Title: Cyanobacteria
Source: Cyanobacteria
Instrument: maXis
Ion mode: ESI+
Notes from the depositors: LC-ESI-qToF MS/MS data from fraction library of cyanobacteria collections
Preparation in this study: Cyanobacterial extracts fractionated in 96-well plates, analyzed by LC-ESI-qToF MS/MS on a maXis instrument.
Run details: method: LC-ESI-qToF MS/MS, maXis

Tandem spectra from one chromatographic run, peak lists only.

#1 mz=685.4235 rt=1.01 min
m_z <- c(683.812, 683.727, 683.608, 683.545, 682.809, 682.576, 653.822, 584.294, 423.380, 323.311, 311.371, 293.259, 246.925, 227.013, 214.970)
rel <- c(28, 34, 100, 31, 38, 31, 31, 26, 28, 31, 53, 31, 27, 52, 40)

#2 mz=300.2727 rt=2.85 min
m_z <- c(295.073, 293.072, 285.163, 279.072, 277.110, 264.238, 260.055, 258.258, 257.970, 257.241, 246.067, 240.991, 238.982, 237.133, 223.097, 221.126, 220.103, 217.097, 211.063, 200.959, 197.151, 176.964, 170.066, 166.133, 162.977, 162.949, 131.079, 128.018)
rel <- c(58, 68, 52, 62, 57, 71, 62, 58, 72, 74, 54, 100, 51, 57, 78, 67, 81, 56, 53, 57, 64, 51, 53, 61, 68, 72, 52, 70)

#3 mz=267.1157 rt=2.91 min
m_z <- c(265.134, 259.109, 249.124, 240.044, 239.099, 233.119, 231.215, 230.120, 228.057, 225.091, 223.079, 220.146, 211.827, 187.978, 184.069, 171.046, 168.050, 166.125, 164.054, 162.043, 162.026, 149.017, 148.961, 135.046, 131.047, 121.068, 113.022, 109.104)
rel <- c(100, 67, 76, 62, 54, 62, 54, 65, 61, 67, 56, 61, 86, 56, 73, 81, 79, 56, 64, 69, 67, 56, 55, 66, 53, 53, 62, 78)

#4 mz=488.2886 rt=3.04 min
m_z <- c(257.128, 256.125, 255.121)
rel <- c(3, 12, 100)

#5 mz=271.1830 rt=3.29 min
m_z <- c(269.136, 269.078, 253.247, 248.079, 246.093, 231.808, 230.942, 229.122, 229.079, 221.103, 218.065, 206.107, 195.130, 195.104, 191.108, 182.076, 176.874, 173.096, 168.034, 157.105, 154.051, 141.059, 138.946, 135.082, 131.083, 107.090, 90.070, 79.082)
rel <- c(100, 5, 4, 3, 4, 3, 3, 4, 3, 3, 3, 4, 3, 3, 3, 4, 3, 5, 4, 3, 4, 3, 4, 7, 4, 3, 3, 3)

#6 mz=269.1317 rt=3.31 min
m_z <- c(266.888, 251.741, 240.007, 239.114, 237.077, 235.120, 230.108, 216.065, 207.112, 205.118, 205.093, 194.993, 194.113, 193.063, 190.019, 188.156, 180.091, 169.099, 169.019, 165.799, 157.103, 147.125, 143.087, 142.020, 128.061, 114.061, 105.065, 88.869)
rel <- c(89, 75, 83, 92, 74, 69, 80, 77, 75, 75, 78, 77, 100, 74, 75, 78, 85, 77, 74, 75, 75, 75, 69, 69, 78, 88, 69, 78)

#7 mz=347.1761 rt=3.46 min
m_z <- c(345.170, 332.221, 331.183, 329.175, 301.143, 287.170, 269.135, 263.123, 261.161, 229.122, 227.116, 225.118, 222.123, 220.110, 219.100, 218.098, 207.100, 205.085, 199.076, 193.091, 189.088, 183.122, 165.051, 164.110, 159.081, 152.116, 131.084, 119.976)
rel <- c(86, 26, 26, 31, 41, 22, 29, 33, 22, 37, 23, 24, 36, 33, 25, 24, 100, 76, 22, 22, 49, 29, 31, 25, 36, 24, 34, 22)

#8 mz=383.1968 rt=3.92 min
m_z <- c(381.163, 362.867, 349.979, 336.410, 323.088, 313.211, 302.082, 291.075, 289.058, 279.159, 272.021, 268.291, 241.104, 237.918, 229.116, 214.952, 211.783, 211.060, 208.049, 207.022, 201.035, 177.009, 143.111, 133.076, 120.950, 120.078, 118.076, 105.071)
rel <- c(41, 51, 35, 52, 45, 51, 42, 49, 45, 100, 46, 35, 78, 42, 37, 35, 42, 36, 36, 37, 45, 36, 53, 47, 41, 45, 58, 35)

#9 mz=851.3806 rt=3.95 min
m_z <- c(756.244, 742.274, 739.685, 685.227, 673.234, 524.733, 453.189, 441.197, 439.197, 438.197, 437.195, 436.124, 433.254, 425.391, 417.859, 386.831, 338.275, 326.125, 315.155, 298.887, 258.830, 247.130, 245.135, 207.091, 197.131, 145.846, 121.099, 107.084)
rel <- c(3, 3, 4, 3, 3, 4, 3, 4, 12, 50, 100, 4, 3, 3, 3, 4, 4, 4, 3, 4, 4, 3, 4, 3, 3, 4, 4, 4)

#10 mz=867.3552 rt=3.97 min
m_z <- c(822.881, 771.665, 735.150, 717.326, 713.865, 698.163, 636.177, 551.115, 498.982, 493.824, 455.169, 454.172, 453.169, 440.345, 440.199, 437.195, 332.171, 297.704, 236.116, 148.000)
rel <- c(4, 3, 4, 3, 3, 3, 3, 3, 3, 3, 13, 32, 100, 3, 3, 6, 4, 3, 3, 3)

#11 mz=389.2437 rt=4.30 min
m_z <- c(387.214, 372.233, 371.165, 364.197, 357.210, 342.226, 325.666, 317.142, 309.759, 303.123, 299.173, 287.162, 285.109, 285.082, 263.130, 255.009, 247.126, 231.104, 231.039, 229.056, 216.116, 201.080, 193.086, 192.945, 191.069, 151.124, 143.092, 131.095)
rel <- c(50, 33, 34, 37, 54, 44, 33, 35, 45, 95, 35, 50, 52, 37, 42, 41, 43, 48, 43, 37, 36, 35, 100, 35, 59, 34, 37, 36)

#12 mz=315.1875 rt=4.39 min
m_z <- c(313.177, 299.235, 298.185, 297.182, 291.929, 284.931, 284.062, 263.188, 261.908, 257.111, 235.142, 228.186, 221.045, 211.107, 187.063, 186.157, 184.086, 178.131, 177.131, 167.089, 163.109, 157.068, 147.084, 133.849, 125.132, 122.931, 111.120, 88.106)
rel <- c(100, 14, 37, 96, 15, 18, 13, 18, 13, 13, 14, 13, 13, 16, 12, 15, 14, 15, 13, 14, 14, 14, 14, 14, 13, 15, 18, 15)

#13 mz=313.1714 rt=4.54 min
m_z <- c(311.198, 297.184, 295.169, 293.208, 293.103, 275.197, 275.067, 259.321, 251.086, 249.147, 232.069, 226.107, 220.046, 217.056, 215.131, 203.140, 201.159, 197.906, 175.131, 171.119, 169.098, 157.106, 136.129, 120.096, 113.063, 111.050, 105.073, 82.883)
rel <- c(49, 100, 58, 59, 62, 53, 47, 45, 47, 46, 51, 49, 55, 50, 45, 54, 43, 55, 46, 42, 53, 48, 47, 63, 43, 48, 42, 49)

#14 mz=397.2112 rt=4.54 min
m_z <- c(395.370, 388.866, 369.025, 351.155, 338.004, 330.902, 301.218, 296.867, 277.064, 265.898, 258.226, 247.080, 229.195, 223.148, 216.060, 205.185, 203.171, 203.069, 189.168, 177.052, 175.150, 162.140, 161.131, 152.989, 151.143, 149.129, 147.115, 135.125)
rel <- c(81, 44, 41, 46, 43, 44, 49, 45, 54, 42, 40, 41, 51, 75, 56, 41, 43, 44, 41, 56, 99, 55, 100, 40, 48, 44, 88, 53)

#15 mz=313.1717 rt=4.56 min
m_z <- c(311.202, 311.157, 309.790, 297.187, 293.208, 279.125, 276.243, 273.184, 271.143, 260.126, 259.167, 245.156, 237.976, 223.127, 212.018, 205.870, 203.148, 201.766, 195.118, 190.050, 189.061, 179.046, 171.119, 167.104, 163.145, 148.044, 114.083, 109.102)
rel <- c(32, 29, 28, 100, 26, 28, 24, 25, 24, 26, 24, 27, 28, 23, 26, 23, 33, 27, 27, 27, 23, 24, 24, 27, 27, 28, 24, 26)

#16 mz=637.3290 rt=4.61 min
m_z <- c(637.333, 355.168, 347.158, 345.136, 332.191, 331.189, 330.139, 329.139, 314.184, 313.179, 307.119, 302.147, 293.111, 289.115, 287.156, 286.149, 285.145, 277.118, 273.095, 251.117, 243.135, 237.083, 207.088, 204.113, 203.103, 161.057, 147.120, 141.134)
rel <- c(8, 5, 7, 7, 33, 100, 6, 9, 12, 18, 5, 10, 8, 5, 5, 13, 73, 5, 7, 4, 6, 5, 6, 5, 5, 4, 4, 4)

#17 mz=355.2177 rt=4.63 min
m_z <- c(353.216, 353.168, 353.122, 339.196, 335.159, 325.141, 315.883, 307.128, 296.126, 295.131, 291.167, 288.128, 286.041, 285.146, 279.128, 266.102, 263.769, 229.122, 221.124, 203.107, 202.185, 183.122, 174.137, 171.124, 157.108, 153.057, 131.087, 121.068)
rel <- c(32, 100, 37, 40, 91, 33, 39, 77, 31, 52, 31, 40, 34, 44, 39, 31, 33, 31, 32, 53, 36, 29, 31, 29, 34, 34, 47, 32)

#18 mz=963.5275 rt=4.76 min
m_z <- c(638.351, 637.358, 620.312, 619.330, 540.265, 539.265, 375.152, 368.140, 366.173, 365.164, 353.160, 349.161, 348.157, 347.153, 330.145, 329.142, 311.132, 296.094, 289.109, 285.102, 283.084, 267.091, 250.079, 249.081, 235.065, 231.068, 227.061, 58.937)
rel <- c(18, 11, 12, 30, 21, 23, 11, 10, 10, 28, 18, 16, 17, 100, 19, 85, 14, 13, 13, 13, 18, 25, 20, 40, 13, 17, 14, 10)

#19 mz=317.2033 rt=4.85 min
m_z <- c(315.194, 299.199, 275.201, 273.181, 251.092, 246.124, 240.982, 227.058, 225.202, 222.994, 211.146, 211.109, 210.029, 209.047, 201.128, 177.097, 174.092, 173.137, 159.104, 137.025, 135.003, 134.098, 131.083, 124.869, 121.103, 119.084, 105.069, 103.059)
rel <- c(59, 100, 88, 20, 19, 21, 20, 40, 20, 20, 34, 21, 23, 43, 19, 22, 18, 32, 20, 18, 19, 20, 31, 19, 34, 29, 22, 19)

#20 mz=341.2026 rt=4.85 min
m_z <- c(339.198, 326.234, 321.235, 305.138, 291.181, 284.106, 277.114, 275.209, 271.136, 265.139, 261.110, 249.079, 245.120, 245.079, 243.142, 216.136, 203.095, 181.020, 179.041, 162.135, 161.135, 160.031, 149.102, 147.120, 144.970, 123.081, 111.044, 95.084)
rel <- c(100, 69, 67, 61, 60, 63, 60, 60, 66, 60, 69, 69, 60, 69, 60, 67, 66, 75, 61, 69, 72, 78, 82, 76, 61, 69, 61, 79)

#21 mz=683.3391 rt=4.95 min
m_z <- c(517.223, 511.193, 500.213, 499.216, 473.119, 437.946, 392.177, 376.215, 375.215, 371.167, 367.203, 359.169, 356.226, 355.225, 355.170, 335.164, 332.184, 331.193, 317.203, 313.239, 304.136, 300.289, 299.007, 265.044, 245.022, 227.182, 187.039, 169.013)
rel <- c(6, 6, 5, 5, 6, 8, 5, 5, 6, 6, 5, 6, 16, 100, 16, 11, 5, 7, 5, 5, 7, 6, 5, 5, 6, 5, 5, 10)

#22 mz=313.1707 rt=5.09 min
m_z <- c(311.253, 311.199, 311.160, 311.130, 297.217, 294.208, 293.202, 293.124, 292.092, 271.159, 266.980, 265.250, 265.207, 263.854, 262.143, 259.138, 257.117, 253.244, 238.170, 235.132, 234.980, 232.066, 207.031, 203.149, 197.087, 157.103, 130.065, 117.072)
rel <- c(66, 81, 73, 89, 71, 79, 100, 71, 74, 77, 81, 73, 69, 73, 68, 76, 71, 87, 65, 90, 89, 77, 79, 86, 65, 66, 86, 81)

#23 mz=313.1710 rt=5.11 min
m_z <- c(311.248, 311.190, 302.121, 297.176, 293.213, 291.940, 281.141, 279.219, 275.219, 272.186, 254.113, 251.976, 236.153, 235.124, 235.087, 219.766, 213.159, 205.842, 193.133, 192.147, 187.071, 186.027, 179.065, 171.119, 162.980, 149.061, 136.922, 109.096)
rel <- c(100, 60, 76, 69, 68, 65, 58, 56, 56, 56, 56, 65, 59, 77, 68, 63, 62, 71, 64, 64, 91, 65, 56, 79, 74, 58, 62, 64)

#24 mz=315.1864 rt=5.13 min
m_z <- c(313.178, 308.905, 300.214, 299.187, 298.158, 297.217, 295.908, 291.147, 285.167, 277.227, 267.214, 264.106, 252.162, 239.176, 236.815, 235.047, 228.147, 219.780, 187.112, 181.100, 175.851, 175.149, 161.100, 160.981, 149.056, 133.062, 128.061, 95.088)
rel <- c(100, 12, 19, 15, 11, 13, 12, 17, 14, 13, 12, 16, 12, 11, 15, 17, 12, 13, 11, 11, 17, 18, 15, 12, 11, 11, 11, 13)

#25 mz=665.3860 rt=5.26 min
m_z <- c(665.388, 514.206, 427.115, 377.177, 371.167, 357.180, 357.132, 356.188, 355.184, 349.222, 339.164, 338.175, 337.173, 333.199, 315.157, 309.141, 307.170, 291.050, 255.099, 251.081, 240.163, 229.080, 181.941, 158.177, 146.037, 131.006, 116.966, 91.059)
rel <- c(12, 9, 11, 9, 9, 21, 16, 33, 100, 10, 15, 30, 59, 15, 9, 16, 9, 9, 10, 9, 10, 33, 9, 11, 9, 11, 10, 10)

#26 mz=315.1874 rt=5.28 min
m_z <- c(313.179, 299.205, 292.016, 289.136, 283.957, 269.221, 258.193, 237.154, 236.142, 235.095, 234.153, 228.146, 228.068, 221.155, 201.156, 183.066, 173.132, 171.120, 166.097, 160.126, 159.075, 151.106, 145.101, 133.105, 129.070, 121.097, 106.073, 105.077)
rel <- c(79, 100, 27, 27, 28, 29, 30, 29, 29, 32, 44, 27, 26, 88, 29, 27, 26, 29, 27, 34, 35, 35, 47, 30, 27, 29, 31, 30)

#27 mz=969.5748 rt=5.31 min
m_z <- c(665.376, 659.385, 641.364, 623.361, 504.278, 373.173, 367.179, 355.183, 355.160, 350.172, 349.168, 347.155, 332.163, 331.158, 309.137, 295.118, 291.131, 287.118, 285.116, 283.124, 269.106, 262.087, 251.095, 247.086, 229.077, 228.107, 223.066, 211.065)
rel <- c(18, 27, 13, 18, 13, 19, 42, 36, 18, 37, 100, 20, 27, 68, 14, 14, 24, 13, 26, 12, 37, 14, 24, 12, 22, 12, 28, 33)

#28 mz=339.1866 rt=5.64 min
m_z <- c(337.248, 337.174, 328.166, 326.179, 277.173, 277.113, 270.167, 268.109, 253.149, 242.280, 227.194, 227.146, 207.121, 207.098, 206.114, 201.026, 187.035, 181.078, 169.107, 165.093, 151.099, 134.060, 133.105, 131.131, 129.074, 124.094, 109.104, 102.907)
rel <- c(92, 89, 37, 36, 87, 32, 34, 34, 34, 34, 41, 40, 100, 52, 82, 38, 33, 36, 34, 32, 58, 35, 36, 32, 32, 40, 34, 34)

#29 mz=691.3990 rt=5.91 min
m_z <- c(637.627, 603.355, 401.188, 379.182, 373.170, 363.201, 362.686, 360.244, 359.216, 358.207, 357.203, 356.162, 355.150, 341.213, 339.192, 261.157, 221.112, 205.082, 191.068, 152.040, 151.036)
rel <- c(3, 3, 4, 7, 5, 3, 3, 4, 8, 14, 100, 6, 8, 4, 8, 3, 3, 3, 5, 4, 15)

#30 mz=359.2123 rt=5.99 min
m_z <- c(357.203, 341.203, 340.195, 339.190, 317.215, 315.196, 274.149, 273.144, 272.171, 234.147, 233.103, 232.144, 231.099, 230.129, 230.087, 229.079, 222.145, 217.081, 213.129, 194.089, 193.141, 193.083, 192.111, 192.071, 191.068, 189.091, 174.098, 151.036)
rel <- c(28, 9, 7, 33, 7, 8, 12, 25, 11, 12, 7, 26, 11, 13, 8, 9, 8, 14, 9, 9, 6, 100, 19, 8, 19, 7, 8, 31)

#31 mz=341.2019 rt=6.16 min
m_z <- c(339.192, 326.217, 325.214, 290.885, 287.146, 282.075, 277.196, 250.912, 248.107, 229.107, 213.094, 209.147, 203.043, 196.120, 187.119, 171.118, 163.077, 153.126, 147.052, 145.097, 143.085, 136.082, 135.079, 133.101, 129.067, 119.086, 117.070, 105.071)
rel <- c(100, 33, 60, 28, 28, 24, 24, 38, 26, 33, 27, 28, 26, 25, 24, 48, 27, 28, 29, 25, 41, 29, 39, 24, 24, 33, 31, 24)

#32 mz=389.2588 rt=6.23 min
m_z <- c(387.239, 374.158, 367.962, 367.148, 343.223, 342.774, 341.206, 315.152, 309.989, 299.920, 283.076, 281.224, 261.228, 243.091, 241.016, 213.150, 211.010, 193.075, 188.106, 153.839, 142.091)
rel <- c(100, 56, 59, 49, 41, 61, 62, 55, 59, 61, 56, 76, 63, 65, 49, 63, 54, 55, 54, 87, 58)

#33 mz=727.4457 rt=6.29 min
m_z <- c(725.441, 704.346, 682.240, 641.378, 615.167, 600.075, 551.320, 497.831, 496.961, 477.037, 454.924, 446.233, 434.255, 406.210, 405.193, 391.874, 391.161, 365.223, 364.918, 349.127, 338.077, 321.084, 298.069, 291.093, 283.951, 241.159, 216.121, 159.120)
rel <- c(58, 57, 81, 64, 57, 60, 75, 67, 66, 67, 100, 73, 67, 64, 67, 63, 64, 69, 85, 64, 72, 58, 63, 69, 73, 75, 76, 58)

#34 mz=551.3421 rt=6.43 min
m_z <- c(527.495, 499.234, 490.317, 475.308, 470.564, 470.119, 451.922, 450.337, 447.347, 438.004, 381.824, 357.180, 343.242, 341.143, 303.235, 300.886, 293.167, 289.143, 282.908, 270.699, 223.987, 219.131, 217.058, 191.067, 186.078, 156.134, 156.076, 141.068)
rel <- c(57, 49, 47, 51, 64, 55, 55, 51, 49, 54, 54, 86, 50, 54, 50, 62, 52, 74, 55, 61, 61, 57, 56, 60, 55, 56, 70, 100)

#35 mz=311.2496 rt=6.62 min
m_z <- c(309.238, 309.133, 307.161, 305.141, 295.168, 293.205, 283.917, 265.252, 253.225, 249.190, 245.156, 238.158, 234.007, 230.885, 225.019, 216.190, 215.177, 211.060, 207.088, 187.003, 185.140, 184.096, 154.197, 149.092, 148.119, 133.101)
rel <- c(100, 38, 29, 23, 35, 40, 25, 41, 33, 24, 41, 29, 25, 31, 35, 35, 32, 30, 26, 27, 26, 37, 28, 27, 24, 27)

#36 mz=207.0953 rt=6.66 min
m_z <- c(199.063, 197.103, 195.113, 193.083, 187.003, 186.109, 185.845, 177.103, 175.110, 173.118, 173.009, 172.063, 167.012, 165.065, 164.120, 159.092, 157.010, 154.069, 149.048, 144.058, 140.967, 133.069, 131.061, 128.048, 123.010, 122.986, 111.077, 103.032)
rel <- c(72, 60, 56, 31, 35, 100, 30, 45, 31, 32, 28, 32, 31, 34, 33, 50, 28, 30, 33, 30, 29, 31, 33, 31, 29, 32, 47, 37)

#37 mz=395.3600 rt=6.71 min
m_z <- c(379.294, 371.212, 325.287, 319.232, 311.278, 298.257, 297.257, 284.239, 283.241, 271.150, 263.122, 257.228, 247.247, 229.192, 201.164, 189.167, 175.148, 163.146, 161.133, 159.119, 149.132, 148.117, 147.117, 145.102, 135.115, 119.086, 105.071, 95.086)
rel <- c(46, 38, 38, 42, 48, 46, 100, 44, 37, 55, 47, 68, 36, 44, 59, 40, 66, 44, 37, 49, 68, 35, 94, 44, 49, 44, 45, 76)

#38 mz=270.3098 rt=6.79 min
m_z <- c(268.171, 262.249, 261.118, 252.959, 251.199, 251.022, 248.976, 242.924, 230.286, 230.256, 229.074, 227.204, 221.844, 218.931, 211.193, 209.040, 193.080, 191.185, 180.947, 166.921, 127.148, 107.086, 99.045)
rel <- c(86, 98, 88, 82, 69, 88, 92, 61, 100, 86, 74, 74, 71, 86, 100, 88, 98, 88, 88, 80, 86, 80, 84)

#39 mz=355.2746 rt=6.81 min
m_z <- c(353.280, 341.137, 335.221, 331.294, 314.291, 302.171, 297.149, 294.864, 288.924, 279.232, 277.183, 272.721, 264.145, 240.921, 233.153, 229.080, 201.970, 201.942, 201.100, 197.050, 187.068, 163.107, 131.006, 126.093, 122.939, 119.079, 103.990, 86.025)
rel <- c(33, 44, 31, 28, 29, 31, 31, 35, 100, 31, 36, 32, 41, 47, 31, 29, 37, 30, 34, 28, 40, 28, 28, 39, 36, 31, 34, 34)

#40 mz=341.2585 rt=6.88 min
m_z <- c(339.377, 339.233, 339.160, 327.251, 325.220, 323.868, 317.161, 316.000, 308.959, 304.709, 303.158, 301.189, 296.078, 293.999, 292.895, 282.306, 280.020, 278.244, 276.235, 269.254, 261.044, 208.109, 191.055, 162.972, 160.078, 140.959, 123.038, 107.109)
rel <- c(45, 100, 41, 46, 43, 39, 37, 36, 35, 39, 41, 39, 37, 39, 63, 35, 44, 45, 40, 42, 39, 37, 45, 35, 35, 43, 39, 40)

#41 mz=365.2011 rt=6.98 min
m_z <- c(363.254, 363.193, 363.160, 346.891, 346.239, 335.144, 332.098, 323.214, 319.223, 318.134, 314.805, 305.137, 304.894, 300.879, 290.719, 281.738, 274.271, 267.207, 255.129, 235.129, 234.152, 226.221, 204.251, 178.218, 143.090, 135.074, 122.062, 114.905)
rel <- c(64, 58, 43, 39, 37, 35, 48, 43, 66, 45, 41, 41, 38, 40, 42, 40, 37, 36, 37, 35, 100, 46, 46, 40, 38, 41, 36, 36)

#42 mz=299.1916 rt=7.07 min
m_z <- c(297.238, 290.167, 287.167, 283.281, 261.856, 259.141, 258.040, 253.251, 243.204, 239.166, 231.981, 215.148, 199.081, 198.941, 197.064, 187.150, 185.113, 183.139, 167.110, 164.113, 161.133, 139.113, 137.094, 136.117, 133.099, 123.074, 119.086, 99.982)
rel <- c(100, 25, 24, 22, 30, 24, 26, 23, 21, 29, 32, 26, 27, 28, 21, 21, 22, 24, 28, 32, 29, 21, 21, 20, 27, 28, 26, 24)

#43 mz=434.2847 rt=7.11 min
m_z <- c(432.276, 431.771, 393.279, 370.254, 335.200, 334.173, 333.173, 323.157, 321.233, 321.178, 319.161, 317.178, 316.167, 315.163, 312.291, 296.199, 277.217, 239.179, 235.177, 213.163, 211.066, 207.136, 181.125, 175.151, 175.108, 148.088, 147.116, 133.106)
rel <- c(7, 6, 7, 7, 7, 6, 12, 7, 7, 21, 13, 13, 32, 100, 7, 6, 18, 7, 8, 6, 6, 6, 7, 9, 10, 7, 7, 7)

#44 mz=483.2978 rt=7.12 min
m_z <- c(481.753, 466.308, 465.298, 463.111, 441.265, 424.255, 423.251, 421.274, 417.709, 407.219, 379.224, 368.226, 339.198, 338.227, 335.170, 333.168, 315.163, 278.218, 277.217, 255.215, 241.168, 235.169, 230.123, 197.019, 175.121, 163.937, 149.136, 143.090)
rel <- c(17, 16, 23, 15, 24, 37, 100, 16, 16, 23, 16, 29, 15, 16, 19, 15, 75, 17, 55, 20, 16, 16, 17, 15, 17, 18, 19, 17)

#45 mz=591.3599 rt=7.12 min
m_z <- c(589.360, 588.493, 588.324, 569.318, 506.309, 501.324, 457.150, 418.205, 333.174, 321.805, 319.150, 317.164, 316.166, 315.164, 314.841, 311.709, 311.265, 305.155, 299.185, 286.095, 270.134, 255.088, 245.150, 214.850, 207.071, 201.060, 135.053, 68.010)
rel <- c(8, 5, 6, 5, 5, 6, 8, 6, 21, 6, 5, 11, 37, 100, 5, 7, 13, 5, 12, 6, 6, 6, 5, 5, 5, 5, 6, 6)

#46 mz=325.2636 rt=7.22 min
m_z <- c(323.264, 323.191, 318.916, 313.089, 307.304, 303.166, 290.696, 285.271, 248.073, 230.226, 211.173, 210.188, 193.158, 177.022, 165.052, 152.038)
rel <- c(76, 72, 91, 66, 66, 95, 88, 76, 67, 74, 100, 83, 66, 64, 81, 81)

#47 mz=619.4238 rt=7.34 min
m_z <- c(617.379, 588.071, 571.232, 567.267, 557.383, 554.380, 552.062, 539.327, 499.772, 467.421, 420.482, 387.088, 369.302, 319.149, 315.164, 311.253, 302.156, 265.160, 265.137, 265.104, 263.133, 261.152, 226.956, 223.039, 175.987, 165.071, 158.960, 156.110)
rel <- c(44, 45, 47, 48, 53, 49, 44, 61, 44, 45, 59, 45, 51, 49, 51, 61, 48, 56, 59, 62, 100, 61, 55, 53, 65, 46, 53, 48)

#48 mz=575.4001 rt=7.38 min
m_z <- c(561.385, 560.748, 556.092, 536.345, 534.093, 533.004, 523.274, 483.347, 469.273, 441.171, 432.849, 429.250, 392.867, 349.189, 348.249, 337.078, 315.161, 304.886, 287.112, 283.200, 277.186, 245.028, 226.951, 221.053, 186.926, 183.119, 163.112, 110.104)
rel <- c(100, 73, 63, 65, 65, 83, 100, 65, 63, 75, 93, 65, 65, 68, 65, 63, 78, 67, 77, 63, 67, 70, 75, 63, 93, 77, 65, 75)

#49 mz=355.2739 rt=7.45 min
m_z <- c(353.309, 353.274, 338.165, 331.319, 325.145, 321.173, 313.888, 313.215, 312.849, 302.944, 297.330, 288.920, 284.005, 276.127, 243.216, 231.127, 224.201, 213.164, 211.189, 199.064, 198.192, 195.837, 191.064, 181.124, 157.098, 156.179, 107.086, 73.029)
rel <- c(26, 100, 27, 35, 27, 28, 27, 30, 25, 26, 29, 60, 33, 39, 29, 31, 33, 25, 33, 25, 27, 29, 31, 25, 30, 33, 32, 25)

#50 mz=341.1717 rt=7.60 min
m_z <- c(339.292, 339.240, 322.200, 308.148, 303.231, 301.144, 270.162, 269.946, 259.762, 254.242, 251.059, 235.106, 235.074, 224.067, 203.137, 203.029, 202.051, 193.056, 184.045, 179.032, 175.049, 161.066, 159.039, 147.120, 135.014, 111.985, 104.998, 97.964)
rel <- c(56, 100, 62, 53, 90, 60, 61, 56, 56, 48, 56, 65, 56, 54, 52, 54, 48, 61, 54, 58, 56, 61, 49, 58, 65, 48, 54, 52)

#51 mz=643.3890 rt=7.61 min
m_z <- c(640.373, 625.362, 449.158, 445.433, 392.338, 381.201, 356.765, 343.131, 342.180, 341.178, 336.822, 333.360, 319.220, 290.209, 278.941, 278.147, 277.212, 269.159, 262.177, 257.017, 234.168, 224.174, 213.085, 211.062, 189.046, 177.024, 139.136, 92.099)
rel <- c(7, 8, 7, 8, 9, 7, 9, 7, 25, 100, 9, 8, 7, 7, 7, 15, 8, 9, 7, 8, 9, 9, 10, 7, 8, 8, 9, 7)
